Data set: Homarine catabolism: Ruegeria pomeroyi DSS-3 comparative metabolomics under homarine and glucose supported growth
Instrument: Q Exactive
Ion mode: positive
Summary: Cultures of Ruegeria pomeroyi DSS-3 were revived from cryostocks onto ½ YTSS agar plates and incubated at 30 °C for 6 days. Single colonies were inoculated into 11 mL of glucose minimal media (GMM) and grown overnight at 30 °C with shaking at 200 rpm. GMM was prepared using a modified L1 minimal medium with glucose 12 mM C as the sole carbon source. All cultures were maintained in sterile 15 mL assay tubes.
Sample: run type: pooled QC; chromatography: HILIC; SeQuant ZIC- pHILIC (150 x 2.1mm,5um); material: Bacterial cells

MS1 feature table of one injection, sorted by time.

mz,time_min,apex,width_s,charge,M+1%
153.1023,4.78,2.0e4,7,-,-
244.1181,4.78,2.0e4,12,-,-
229.1913,4.78,1.6e4,51,-,-
170.0596,4.80,2.9e4,18,-,-
133.0840,4.81,2.1e4,15,-,-
154.0444,4.83,1.7e4,71,-,-
181.1019,4.84,1.1e5,34,-,-
152.0706,4.84,7.6e4,29,-,-
181.1698,4.84,1.7e4,47,-,-
212.0781,4.86,4.6e4,14,-,-
479.1918,4.86,3.0e4,20,-,-
245.0879,4.86,1.6e4,9,-,-
178.1226,4.87,2.2e5,333,-,-
352.2591,4.87,1.7e4,20,-,-
273.0890,4.89,1.2e5,30,1,14
269.1009,4.89,1.1e5,31,-,-
372.0776,4.89,1.8e4,26,-,-
202.2166,4.89,1.8e4,48,-,-
278.2024,4.89,1.7e4,35,-,-
140.0107,4.90,1.6e4,42,-,-
165.0737,4.92,3.7e4,36,-,-
134.1176,4.92,3.6e4,30,-,-
474.8933,4.92,2.5e4,44,-,-
119.0355,4.92,2.0e4,40,-,-
272.2581,4.92,1.7e4,14,-,-
167.0835,4.94,7.5e4,44,-,-
257.1131,4.94,3.9e4,32,-,-
340.2676,4.94,1.8e4,193,-,-
105.0702,4.94,1.7e4,8,-,-
115.0950,4.95,2.0e4,71,-,-
226.8086,4.95,1.6e4,22,-,-
392.2874,4.97,2.7e4,91,-,-
85.0515,4.98,3.4e4,19,-,-
332.1618,4.98,1.7e4,43,-,-
224.1644,5.00,2.0e4,93,-,-
251.2231,5.00,1.6e4,10,-,-
246.2427,5.00,1.6e4,13,-,-
134.0965,5.02,2.8e4,73,-,-
356.8802,5.08,1.9e4,29,-,-
117.0661,5.09,5.9e4,5,-,-
137.0589,5.09,4.0e4,25,-,-
139.0753,5.11,1.7e4,15,-,-
121.0888,5.11,1.6e4,51,-,-
186.2216,5.13,2.7e4,74,-,-
120.1021,5.13,2.2e4,12,-,-
141.0469,5.14,4.0e4,28,-,-
218.9364,5.16,1.6e4,31,-,-
152.0818,5.17,1.9e5,4,-,-
220.1190,5.17,1.8e5,5,-,-
108.0560,5.17,1.8e5,6,-,-
125.0711,5.17,1.8e5,4,-,-
84.0562,5.17,1.7e5,4,-,-
176.0927,5.17,1.6e5,5,-,-
167.0928,5.17,1.6e5,8,-,-
138.0662,5.17,1.5e5,4,-,-
85.0766,5.17,1.5e5,4,-,-
181.1083,5.17,1.5e5,6,-,-
155.0927,5.17,1.4e5,7,-,-
194.1037,5.17,1.4e5,7,-,-
141.0770,5.17,1.4e5,8,-,-
150.1026,5.17,1.3e5,5,-,-
99.0670,5.17,1.3e5,8,-,-
156.0768,5.17,1.3e5,7,-,-
170.0924,5.17,1.3e5,7,-,-
148.0869,5.17,1.3e5,7,-,-
139.0978,5.17,1.3e5,5,-,-
111.0920,5.17,1.2e5,4,-,-
113.0712,5.17,1.2e5,4,-,-
232.1193,5.17,1.1e5,4,-,-
153.0770,5.17,1.1e5,4,-,-
127.0867,5.17,1.1e5,4,-,-
161.0821,5.17,1.1e5,7,-,-
134.0713,5.17,1.1e5,6,-,-
109.0763,5.17,1.1e5,4,-,-
169.1084,5.17,1.1e5,6,-,-
164.0819,5.17,1.0e5,7,-,-
117.0661,5.17,1.0e5,4,-,-
177.1134,5.17,1.0e5,7,-,-
100.0510,5.17,1.0e5,4,-,-
168.1131,5.17,9.6e4,8,-,-
145.0972,5.17,9.5e4,4,-,-
126.1027,5.17,8.5e4,5,-,-
128.0819,5.17,8.5e4,5,-,-
204.1241,5.17,8.2e4,5,-,-
138.1026,5.17,8.1e4,7,-,-
87.0922,5.17,8.1e4,4,-,-
139.0866,5.17,7.7e4,6,-,-
233.1138,5.17,7.1e4,8,-,-
195.0878,5.17,6.5e4,9,-,-
115.0869,5.17,5.9e4,5,-,-
142.0611,5.17,5.7e4,5,-,-
135.0666,5.17,5.6e4,6,-,-
141.0658,5.17,5.6e4,5,-,-
168.0767,5.17,5.5e4,9,-,-
142.0975,5.17,4.9e4,7,-,-
99.0921,5.17,4.8e4,6,-,-
120.0558,5.17,4.4e4,4,-,-
143.0815,5.17,4.4e4,4,-,-
116.0820,5.17,4.4e4,8,-,-
121.0762,5.17,4.3e4,6,-,-
130.0976,5.17,3.9e4,8,-,-
157.0971,5.17,3.6e4,4,-,-
155.0815,5.17,3.6e4,5,-,-
85.0402,5.17,3.1e4,4,-,-
129.1024,5.17,3.0e4,6,-,-
228.1237,5.17,3.0e4,5,-,-
217.1074,5.17,3.0e4,12,-,-
199.1189,5.17,2.9e4,8,-,-
114.0553,5.17,2.4e4,12,-,-
100.0873,5.17,2.4e4,11,-,-
127.0503,5.17,2.3e4,10,-,-
231.1231,5.17,2.1e4,13,-,-
257.1497,5.17,2.0e4,16,-,-
245.1500,5.17,1.9e4,9,-,-
335.1575,5.17,1.8e4,15,-,-
250.9878,5.22,5.7e4,255,-,-
242.1579,5.29,1.7e4,26,-,-
137.0822,5.38,1.0e5,4,-,-
136.0870,5.38,6.3e4,5,-,-
149.0821,5.38,4.6e4,6,-,-
152.0819,5.38,4.5e4,5,-,-
154.0975,5.38,4.1e4,5,-,-
137.0710,5.38,2.1e4,12,-,-
352.0469,5.38,1.6e4,28,-,-
128.1311,5.41,1.0e5,14,-,-
95.0245,5.45,1.6e5,104,-,-
143.0832,5.45,4.0e4,6,-,-
250.1780,5.45,2.0e4,9,-,-
72.0815,5.46,8.5e4,66,-,-
259.1474,5.48,2.2e4,14,-,-
245.0954,5.48,1.8e4,140,-,-
137.0821,5.49,6.4e4,6,-,-
149.0597,5.49,2.9e4,32,-,-
162.1107,5.49,2.1e4,50,-,-
210.0501,5.49,1.8e4,25,-,-
103.0546,5.51,8.8e4,30,-,-
121.0843,5.52,9.2e4,29,-,-
153.0910,5.52,1.7e4,24,-,-
680.4795,5.54,3.0e4,15,-,-
227.2004,5.54,2.2e4,61,-,-
152.0567,5.54,1.8e4,6,-,-
330.0596,5.54,1.7e4,43,-,-
212.1645,5.54,1.7e4,15,-,-
352.2592,5.54,1.7e4,20,-,-
295.2098,5.54,1.7e4,12,-,-
340.3482,5.54,1.6e4,5,-,-
275.1753,5.55,2.3e4,22,-,-
136.0869,5.57,2.2e5,3,-,-
85.0766,5.57,2.2e5,4,-,-
139.0978,5.57,2.2e5,4,-,-
89.0715,5.57,1.9e5,4,-,-
125.0823,5.57,1.9e5,4,-,-
102.0666,5.57,1.8e5,4,-,-
126.0663,5.57,1.8e5,4,-,-
114.0665,5.57,1.6e5,4,-,-
113.0712,5.57,1.6e5,4,-,-
103.0870,5.57,1.4e5,4,-,-
115.0868,5.57,1.4e5,6,-,-
111.0920,5.57,1.2e5,4,-,-
126.1027,5.57,1.2e5,6,-,-
87.0922,5.57,1.2e5,4,-,-
138.0662,5.57,1.2e5,4,-,-
167.0928,5.57,1.1e5,8,-,-
127.0867,5.57,1.1e5,4,-,-
100.0510,5.57,1.1e5,5,-,-
152.0818,5.57,1.0e5,4,-,-
145.0971,5.57,1.0e5,4,-,-
165.0769,5.57,9.6e4,5,-,-
109.0764,5.57,9.0e4,4,-,-
150.1026,5.57,8.5e4,7,-,-
108.0560,5.57,7.7e4,5,-,-
176.0927,5.57,7.5e4,3,-,-
139.0866,5.57,5.3e4,4,-,-
204.1237,5.57,5.1e4,6,-,-
182.1033,5.57,4.9e4,3,-,-
99.0921,5.57,4.8e4,6,-,-
195.0878,5.57,4.8e4,6,-,-
111.0668,5.57,4.8e4,5,-,-
107.0607,5.57,4.3e4,18,-,-
129.1023,5.57,3.8e4,6,-,-
127.0615,5.57,3.3e4,17,-,-
85.0402,5.57,3.0e4,6,-,-
127.0503,5.57,2.3e4,5,-,-
198.1234,5.57,2.3e4,6,-,-
105.0675,5.57,2.0e4,7,-,-
72.0451,5.57,1.8e4,8,-,-
358.2006,5.57,1.8e4,6,-,-
207.1128,5.57,1.7e4,23,-,-
97.0844,5.59,1.3e5,7,-,-
84.0579,5.59,2.4e4,26,-,-
202.1802,5.59,2.1e4,8,-,-
110.0604,5.60,4.2e4,37,-,-
107.0706,5.60,3.0e4,22,-,-
262.1244,5.60,2.6e4,24,-,-
193.1588,5.60,2.2e4,9,-,-
371.3266,5.60,2.0e4,83,-,-
226.2105,5.60,1.8e4,20,-,-
335.1575,5.62,3.0e4,12,-,-
172.0968,5.62,2.6e4,10,-,-
332.1621,5.62,2.2e4,8,-,-
151.1311,5.63,5.4e4,18,-,-
173.1302,5.63,4.4e4,18,-,-
127.1249,5.63,4.4e4,29,-,-
98.9846,5.63,3.7e4,24,-,-
394.3525,5.63,2.3e4,16,-,-
610.1836,5.63,2.1e4,36,-,-
101.0602,5.63,1.8e4,8,-,-
140.1434,5.65,8.8e4,30,-,-
244.0636,5.65,2.1e4,21,-,-
198.1279,5.66,4.1e4,23,-,-
179.1623,5.66,3.9e4,60,-,-
148.0968,5.66,3.8e4,18,-,-
128.1311,5.68,1.8e5,24,-,-
91.0296,5.68,1.3e5,251,-,-
60.0582,5.68,8.2e4,56,-,-
220.1332,5.68,7.4e4,270,-,-
193.0948,5.68,3.7e4,31,-,-
182.0480,5.68,3.3e4,15,-,-
145.9854,5.68,3.0e4,15,-,-
367.3317,5.68,2.3e4,15,-,-
133.0636,5.70,3.6e4,16,-,-
397.2698,5.70,3.2e4,7,-,-
126.0663,5.71,1.8e5,6,-,-
139.0977,5.71,1.7e5,9,-,-
145.0970,5.71,1.3e5,8,-,-
84.0562,5.71,1.2e5,7,-,-
113.0712,5.71,1.2e5,7,-,-
99.0670,5.71,1.2e5,6,-,-
152.0817,5.71,1.1e5,6,-,-
127.0868,5.71,1.1e5,6,-,-
111.0920,5.71,1.1e5,5,-,-
150.1027,5.71,8.4e4,9,-,-
109.0763,5.71,6.4e4,4,-,-
69.0454,5.71,5.9e4,11,-,-
139.0867,5.71,5.2e4,6,-,-
130.0614,5.71,4.8e4,7,-,-
233.1139,5.71,4.7e4,8,-,-
135.0666,5.71,4.6e4,8,-,-
157.0971,5.71,4.4e4,7,-,-
85.0402,5.71,4.1e4,9,-,-
151.0867,5.71,3.4e4,16,-,-
126.0915,5.71,2.6e4,7,-,-
84.0450,5.71,2.3e4,17,-,-
216.0955,5.71,1.7e4,7,-,-
396.9160,5.73,3.6e4,8,-,-
192.1748,5.73,3.2e4,24,-,-
420.3317,5.73,2.7e4,19,-,-
141.1619,5.73,2.7e4,10,-,-
166.0723,5.74,3.7e4,16,-,-
158.1177,5.74,2.5e4,10,-,-
112.1125,5.74,2.2e4,24,-,-
85.0766,5.76,1.8e5,7,-,-
87.0922,5.76,1.4e5,7,-,-
161.1073,5.77,1.7e5,411,-,-
84.0643,5.77,1.4e5,231,-,-
211.1692,5.77,3.0e4,11,-,-
91.0422,5.77,3.0e4,13,-,-
113.1076,5.77,3.0e4,11,-,-
492.3237,5.79,8.7e4,252,-,-
343.2953,5.79,6.5e4,118,-,-
90.0555,5.79,5.3e4,40,-,-
139.0501,5.79,4.0e4,15,-,-
123.0918,5.80,1.6e5,326,-,-
141.5102,5.80,5.5e4,9,-,-
228.2320,5.80,3.9e4,8,-,-
93.0452,5.80,3.8e4,18,-,-
278.2113,5.82,3.0e4,19,-,-
391.9607,5.82,2.7e4,16,-,-
339.2641,5.83,8.3e4,248,-,-
226.1590,5.83,5.6e4,24,-,-
139.1231,5.83,5.4e4,16,-,-
493.3269,5.83,3.2e4,26,-,-
226.1800,5.85,5.6e4,16,-,-
244.2634,5.85,4.9e4,6,-,-
157.1702,5.85,3.3e4,6,-,-
394.3517,5.85,2.8e4,8,-,-
144.0868,5.87,5.6e4,13,-,-
170.0596,5.87,4.5e4,21,-,-
67.0424,5.87,4.2e4,13,-,-
133.0761,5.87,3.9e4,15,-,-
243.2067,5.87,3.8e4,98,-,-
152.0569,5.87,3.4e4,13,-,-
329.2798,5.88,4.0e4,8,-,-
147.0917,5.90,2.0e5,412,-,-
136.0870,5.90,6.0e4,5,-,-
111.0920,5.90,4.2e4,9,-,-
147.0803,5.90,4.0e4,17,-,-
151.0971,5.90,3.8e4,5,-,-
336.3259,5.91,4.2e4,255,-,-
313.1432,5.93,6.3e4,50,-,-
113.0461,5.93,4.0e4,11,-,-
137.1073,5.93,4.0e4,31,-,-
100.0761,5.95,1.8e5,229,-,-
141.0424,5.95,8.2e4,18,-,-
161.0961,5.95,6.3e4,283,-,-
141.1620,5.95,5.1e4,8,-,-
62.9825,5.95,4.9e4,21,-,-
95.0245,5.96,1.7e5,47,-,-
241.1546,5.96,1.2e5,338,-,-
116.1072,5.96,4.4e4,14,-,-
106.0529,5.98,6.9e4,27,-,-
93.0408,5.99,7.3e4,302,-,-
141.5099,5.99,6.9e4,10,-,-
102.1281,5.99,5.6e4,16,-,-
96.0449,6.01,1.2e5,27,-,-
212.1435,6.01,5.4e4,256,-,-
141.1046,6.02,1.1e5,17,-,-
123.9486,6.02,4.1e4,9,-,-
111.0557,6.04,1.7e5,6,-,-
81.0454,6.04,1.6e5,243,-,-
69.0454,6.04,1.2e5,6,-,-
88.0511,6.04,1.0e5,6,-,-
226.7924,6.04,8.3e4,15,-,-
140.6391,6.04,8.1e4,19,-,-
98.9847,6.04,5.4e4,19,-,-
141.1621,6.05,7.9e4,7,-,-
94.0656,6.05,7.6e4,14,-,-
384.3583,6.05,4.8e4,57,-,-
105.0451,6.07,7.6e4,239,-,-
78.0344,6.07,6.7e4,21,-,-
120.0670,6.07,5.9e4,9,-,-
119.0605,6.08,1.5e5,22,-,-
116.1073,6.08,6.1e4,22,-,-
298.1144,6.08,5.4e4,23,-,-
123.0807,6.08,4.3e4,10,-,-
79.0416,6.08,3.3e4,21,-,-
98.0878,6.10,7.3e4,12,-,-
96.0767,6.12,8.6e4,16,-,-
91.0548,6.12,5.0e4,25,-,-
109.1015,6.12,3.6e4,19,-,-
163.0558,6.13,9.0e4,24,-,-
281.1404,6.13,5.1e4,11,-,-
261.1209,6.15,2.2e5,133,-,-
78.0345,6.15,6.5e4,6,-,-
158.1177,6.15,5.4e4,28,-,-
208.1695,6.15,4.4e4,40,-,-
256.2634,6.15,4.1e4,28,-,-
290.2687,6.16,5.6e4,29,-,-
391.9608,6.16,2.8e4,8,-,-
60.0582,6.18,9.7e4,36,-,-
88.1126,6.18,3.8e4,9,-,-
568.2954,6.18,3.3e4,18,-,-
117.0660,6.21,1.7e5,6,-,-
127.0868,6.21,1.6e5,4,-,-
113.0713,6.21,1.6e5,4,-,-
103.0870,6.21,1.6e5,6,-,-
111.0920,6.21,1.6e5,4,-,-
125.0712,6.21,1.5e5,4,-,-
99.0557,6.21,1.5e5,4,-,-
102.0666,6.21,1.4e5,5,-,-
89.0715,6.21,1.2e5,3,-,-
232.1193,6.21,1.0e5,6,-,-
195.1233,6.21,9.3e4,6,-,-
129.0659,6.21,7.7e4,7,-,-
69.0454,6.21,6.0e4,13,-,-
198.1279,6.22,3.3e4,32,-,-
127.0729,6.24,6.4e4,36,-,-
82.0532,6.24,4.4e4,108,-,-
158.1542,6.24,3.5e4,5,-,-
179.1624,6.24,3.1e4,41,-,-
67.0424,6.24,2.8e4,48,-,-
174.1364,6.24,2.8e4,9,-,-
105.0451,6.25,6.0e4,71,-,-
213.0935,6.25,2.4e4,8,-,-
175.1230,6.27,1.0e5,314,-,-
316.1882,6.27,9.1e4,136,-,-
171.0844,6.27,4.9e4,100,-,-
493.3266,6.27,3.3e4,13,-,-
193.1336,6.27,2.9e4,46,-,-
140.1434,6.27,2.1e4,9,-,-
112.0621,6.29,4.6e4,19,-,-
244.2635,6.29,3.6e4,40,-,-
342.2022,6.29,3.3e4,45,-,-
288.2895,6.29,3.2e4,5,-,-
396.9157,6.29,3.1e4,11,-,-
180.1019,6.29,2.3e4,14,-,-
188.1281,6.29,2.0e4,59,-,-
124.0759,6.29,1.9e4,60,-,-
278.2113,6.30,2.4e4,20,-,-
147.9837,6.30,1.7e4,45,-,-
174.1125,6.30,1.7e4,45,-,-
148.1120,6.32,3.5e4,46,-,-
335.1573,6.32,2.3e4,13,-,-
171.1380,6.32,2.3e4,53,-,-
164.1364,6.32,2.1e4,60,-,-
149.0597,6.32,1.9e4,18,-,-
244.1907,6.32,1.9e4,59,-,-
243.2066,6.33,2.9e4,51,-,-
394.3525,6.33,2.2e4,20,-,-
306.1809,6.33,2.1e4,58,-,-
203.1067,6.33,1.7e4,8,-,-
230.2478,6.35,6.6e4,94,1,18
277.0949,6.35,4.2e4,53,-,-
195.0272,6.37,6.5e4,28,-,-
162.1107,6.37,2.2e4,6,-,-
128.1071,6.38,1.9e4,52,-,-
134.0965,6.43,2.2e4,27,-,-
400.2440,6.59,2.1e4,46,-,-
186.2216,6.61,1.8e4,47,-,-
233.9148,6.61,1.7e4,30,-,-
